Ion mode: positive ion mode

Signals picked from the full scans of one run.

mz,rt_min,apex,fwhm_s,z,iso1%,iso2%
617.357,15.00,1.7e1,4,-,-,-
156.991,15.00,1.6e1,8,-,-,-
829.430,15.01,7.1e1,7,-,-,-
520.451,15.01,3.0e1,3,-,-,-
336.315,15.02,6.0e1,7,-,-,-
539.171,15.02,5.2e1,8,-,-,-
377.306,15.02,3.7e1,7,-,-,-
568.542,15.02,2.7e1,4,-,-,-
478.411,15.02,2.1e1,9,-,-,-
593.527,15.02,1.8e1,3,-,-,-
454.406,15.02,1.6e1,6,-,-,-
566.526,15.03,3.7e1,13,-,-,-
524.477,15.03,3.4e1,7,1,47,-
496.453,15.03,3.4e1,6,-,-,-
526.489,15.03,3.1e1,3,-,-,-
567.538,15.03,2.5e1,4,-,-,-
286.892,15.03,1.9e1,5,-,-,-
715.170,15.03,1.6e1,6,-,-,-
530.440,15.03,1.4e1,3,-,-,-
115.971,15.04,6.0e1,11,-,-,-
539.159,15.04,4.1e1,5,-,-,-
485.260,15.04,3.9e1,3,-,-,-
606.553,15.04,3.7e1,4,-,-,-
603.371,15.04,2.5e1,4,1,45,-
581.549,15.04,1.8e1,5,-,-,-
617.371,15.04,1.8e1,3,-,-,-
547.478,15.04,1.6e1,6,-,-,-
182.965,15.04,6.7e1,13,-,-,-
578.535,15.04,3.2e1,9,-,-,-
678.641,15.04,1.9e1,5,-,-,-
975.475,15.05,4.4e1,5,-,-,-
608.577,15.05,3.7e1,6,-,-,-
114.018,15.05,2.6e1,6,-,-,-
767.389,15.05,2.4e1,5,-,-,-
466.397,15.05,1.6e1,4,-,-,-
773.450,15.05,1.4e1,5,-,-,-
544.167,15.05,1.4e1,6,-,-,-
622.579,15.06,3.1e1,5,-,-,-
648.586,15.06,3.0e1,3,-,-,-
672.581,15.06,1.8e1,5,-,-,-
